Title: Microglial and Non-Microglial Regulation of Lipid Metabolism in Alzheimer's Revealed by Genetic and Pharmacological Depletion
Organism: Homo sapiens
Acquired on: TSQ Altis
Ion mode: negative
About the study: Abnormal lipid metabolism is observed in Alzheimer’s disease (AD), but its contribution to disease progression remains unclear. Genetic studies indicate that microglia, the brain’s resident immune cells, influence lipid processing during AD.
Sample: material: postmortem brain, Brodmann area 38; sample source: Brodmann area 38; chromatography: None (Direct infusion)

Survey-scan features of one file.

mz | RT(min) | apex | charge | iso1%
622.1 | 0.03 | 2.9e4 | - | -
638.6 | 0.07 | 2.7e4 | - | -
897.8 | 0.07 | 2.6e4 | - | -
999.6 | 0.07 | 1.2e4 | - | -
854.7 | 0.08 | 1.5e5 | - | -
851.5 | 0.08 | 1.1e5 | - | -
852.6 | 0.08 | 1.0e5 | 1 | 79
857.6 | 0.08 | 8.8e4 | - | -
844.1 | 0.08 | 5.2e4 | - | -
701.3 | 0.08 | 2.9e4 | - | -
992.0 | 0.08 | 1.9e4 | - | -
990.0 | 0.08 | 1.7e4 | - | -
656.2 | 0.09 | 2.7e4 | - | -
901.8 | 0.09 | 1.3e4 | - | -
720.4 | 0.11 | 3.7e4 | - | -
843.6 | 0.11 | 2.3e4 | - | -
655.2 | 0.11 | 2.3e4 | - | -
855.3 | 0.11 | 1.5e4 | - | -
837.4 | 0.12 | 4.2e4 | - | -
922.3 | 0.12 | 3.8e4 | 1 | 53
782.1 | 0.12 | 3.0e4 | - | -
672.2 | 0.12 | 2.6e4 | - | -
841.1 | 0.12 | 2.5e4 | - | -
897.4 | 0.12 | 2.4e4 | - | -
927.4 | 0.13 | 5.4e4 | - | -
778.6 | 0.13 | 4.4e4 | - | -
730.9 | 0.13 | 4.2e4 | - | -
849.9 | 0.13 | 4.0e4 | - | -
629.1 | 0.13 | 3.2e4 | - | -
925.7 | 0.13 | 3.1e4 | - | -
614.0 | 0.13 | 2.7e4 | - | -
859.2 | 0.13 | 2.6e4 | - | -
801.2 | 0.13 | 2.3e4 | - | -
980.9 | 0.13 | 2.3e4 | - | -
944.3 | 0.13 | 2.2e4 | - | -
798.3 | 0.13 | 2.2e4 | - | -
688.4 | 0.15 | 5.5e4 | - | -
660.9 | 0.15 | 3.7e4 | - | -
784.1 | 0.15 | 3.7e4 | - | -
656.7 | 0.15 | 3.1e4 | - | -
673.0 | 0.15 | 2.7e4 | - | -
887.5 | 0.15 | 2.7e4 | - | -
961.6 | 0.15 | 2.3e4 | - | -
718.0 | 0.16 | 4.2e4 | - | -
757.5 | 0.16 | 4.1e4 | - | -
812.3 | 0.16 | 3.5e4 | - | -
759.2 | 0.16 | 3.2e4 | - | -
644.8 | 0.16 | 3.1e4 | - | -
985.6 | 0.16 | 2.9e4 | - | -
996.0 | 0.16 | 2.6e4 | - | -
923.8 | 0.16 | 2.3e4 | - | -
700.9 | 0.17 | 5.9e4 | - | -
674.4 | 0.17 | 4.8e4 | - | -
671.6 | 0.17 | 4.5e4 | - | -
962.7 | 0.17 | 4.4e4 | - | -
712.6 | 0.17 | 3.9e4 | - | -
697.6 | 0.17 | 3.7e4 | - | -
747.5 | 0.17 | 3.4e4 | - | -
691.8 | 0.17 | 3.4e4 | - | -
803.0 | 0.17 | 3.4e4 | 1 | 65
839.9 | 0.17 | 3.4e4 | - | -
748.3 | 0.17 | 3.2e4 | - | -
639.0 | 0.17 | 3.1e4 | - | -
755.0 | 0.17 | 1.8e4 | - | -
743.0 | 0.19 | 5.4e4 | - | -
690.2 | 0.19 | 4.8e4 | 1 | 70
733.9 | 0.19 | 4.0e4 | - | -
707.1 | 0.19 | 3.9e4 | - | -
621.6 | 0.19 | 3.7e4 | - | -
741.3 | 0.19 | 3.7e4 | - | -
893.9 | 0.19 | 3.1e4 | - | -
630.5 | 0.19 | 2.3e4 | - | -
674.9 | 0.20 | 7.0e4 | 1 | 54
726.1 | 0.20 | 5.8e4 | - | -
710.1 | 0.20 | 5.4e4 | - | -
938.6 | 0.20 | 4.2e4 | - | -
827.2 | 0.20 | 3.7e4 | - | -
717.5 | 0.20 | 3.2e4 | - | -
987.3 | 0.20 | 2.7e4 | - | -
739.2 | 0.21 | 4.8e4 | - | -
804.9 | 0.21 | 4.5e4 | - | -
654.4 | 0.21 | 4.5e4 | - | -
699.2 | 0.21 | 4.5e4 | - | -
878.8 | 0.21 | 4.4e4 | - | -
903.9 | 0.21 | 4.0e4 | - | -
952.0 | 0.21 | 3.7e4 | - | -
870.5 | 0.21 | 3.7e4 | - | -
992.4 | 0.21 | 3.2e4 | - | -
898.0 | 0.21 | 3.2e4 | - | -
945.7 | 0.21 | 3.2e4 | - | -
760.2 | 0.21 | 3.2e4 | - | -
615.2 | 0.21 | 3.1e4 | - | -
899.6 | 0.21 | 2.9e4 | - | -
991.8 | 0.21 | 2.5e4 | - | -
970.0 | 0.21 | 2.2e4 | - | -
997.3 | 0.21 | 1.6e4 | - | -
721.2 | 0.23 | 6.3e4 | - | -
759.5 | 0.23 | 6.2e4 | - | -
641.2 | 0.23 | 5.1e4 | - | -
753.4 | 0.23 | 4.6e4 | - | -
634.2 | 0.23 | 4.5e4 | - | -
681.2 | 0.23 | 4.2e4 | - | -
813.2 | 0.23 | 3.9e4 | - | -
976.4 | 0.23 | 3.6e4 | - | -
777.2 | 0.23 | 3.6e4 | - | -
917.3 | 0.23 | 3.5e4 | - | -
826.3 | 0.23 | 2.8e4 | - | -
993.0 | 0.23 | 2.7e4 | - | -
714.7 | 0.24 | 6.3e4 | - | -
677.9 | 0.24 | 6.0e4 | - | -
706.2 | 0.24 | 5.6e4 | - | -
724.7 | 0.24 | 5.3e4 | - | -
620.1 | 0.24 | 5.2e4 | - | -
711.9 | 0.24 | 5.2e4 | - | -
840.6 | 0.24 | 5.1e4 | - | -
694.4 | 0.24 | 5.0e4 | - | -
643.4 | 0.24 | 4.1e4 | - | -
867.5 | 0.24 | 3.9e4 | - | -
676.2 | 0.24 | 3.8e4 | - | -
761.9 | 0.24 | 3.7e4 | - | -
987.8 | 0.24 | 3.7e4 | - | -
895.6 | 0.24 | 3.7e4 | - | -
997.7 | 0.24 | 3.3e4 | - | -
976.9 | 0.24 | 2.6e4 | - | -
602.1 | 0.25 | 7.8e4 | - | -
605.8 | 0.25 | 5.7e4 | - | -
964.0 | 0.25 | 5.4e4 | - | -
657.4 | 0.25 | 5.1e4 | - | -
892.0 | 0.25 | 5.0e4 | - | -
832.9 | 0.25 | 5.0e4 | - | -
993.7 | 0.25 | 4.8e4 | 1 | 61
673.9 | 0.25 | 4.4e4 | - | -
995.4 | 0.25 | 3.9e4 | - | -
912.3 | 0.25 | 3.5e4 | - | -
610.7 | 0.27 | 6.9e4 | 1 | 62
688.7 | 0.27 | 6.4e4 | - | -
824.3 | 0.27 | 6.1e4 | - | -
762.4 | 0.27 | 5.7e4 | - | -
603.7 | 0.27 | 5.5e4 | - | -
831.4 | 0.27 | 5.0e4 | - | -
704.8 | 0.27 | 4.7e4 | - | -
780.9 | 0.27 | 3.9e4 | - | -
940.8 | 0.27 | 3.9e4 | - | -
959.3 | 0.27 | 3.7e4 | - | -
631.2 | 0.27 | 3.6e4 | - | -
948.9 | 0.27 | 3.5e4 | - | -
952.7 | 0.27 | 3.3e4 | - | -
990.7 | 0.27 | 2.2e4 | - | -
650.8 | 0.28 | 6.4e4 | - | -
812.8 | 0.28 | 5.9e4 | - | -
604.7 | 0.28 | 5.8e4 | - | -
622.7 | 0.28 | 5.7e4 | - | -
646.9 | 0.28 | 5.6e4 | - | -
662.2 | 0.28 | 5.4e4 | - | -
651.9 | 0.28 | 5.1e4 | - | -
924.3 | 0.28 | 4.7e4 | - | -
966.5 | 0.28 | 4.3e4 | 1 | 74
797.4 | 0.28 | 4.2e4 | - | -
647.6 | 0.28 | 4.1e4 | - | -
882.1 | 0.28 | 3.9e4 | - | -
973.0 | 0.28 | 3.5e4 | - | -
949.5 | 0.28 | 2.9e4 | - | -
786.9 | 0.29 | 8.1e4 | - | -
728.9 | 0.29 | 7.1e4 | - | -
661.2 | 0.29 | 5.2e4 | - | -
648.2 | 0.29 | 5.1e4 | - | -
669.7 | 0.29 | 5.1e4 | - | -
611.6 | 0.29 | 4.9e4 | - | -
739.8 | 0.29 | 4.8e4 | - | -
780.0 | 0.29 | 4.8e4 | - | -
928.5 | 0.29 | 4.6e4 | - | -
613.6 | 0.29 | 4.1e4 | - | -
895.1 | 0.29 | 4.0e4 | - | -
967.2 | 0.29 | 3.6e4 | 1 | 95
799.6 | 0.29 | 3.6e4 | - | -
957.3 | 0.29 | 3.4e4 | 1 | 52
858.0 | 0.29 | 2.8e4 | - | -
650.0 | 0.31 | 8.9e4 | - | -
679.2 | 0.31 | 8.8e4 | - | -
955.7 | 0.31 | 7.2e4 | - | -
977.4 | 0.31 | 7.1e4 | 1 | 63
602.7 | 0.31 | 7.1e4 | - | -
668.5 | 0.31 | 6.1e4 | - | -
616.6 | 0.31 | 5.9e4 | - | -
962.2 | 0.31 | 5.7e4 | - | -
634.6 | 0.31 | 5.6e4 | - | -
719.8 | 0.31 | 5.2e4 | - | -
718.3 | 0.31 | 5.0e4 | - | -
843.2 | 0.31 | 5.0e4 | - | -
691.6 | 0.31 | 4.9e4 | - | -
901.8 | 0.31 | 4.7e4 | - | -
805.5 | 0.31 | 4.7e4 | - | -
965.1 | 0.31 | 4.6e4 | - | -
694.2 | 0.31 | 4.4e4 | - | -
676.5 | 0.31 | 4.3e4 | - | -
995.7 | 0.31 | 4.1e4 | 1 | 75
731.0 | 0.31 | 3.9e4 | - | -
639.6 | 0.31 | 3.3e4 | - | -
999.5 | 0.31 | 3.0e4 | - | -
908.6 | 0.32 | 2.2e5 | - | -
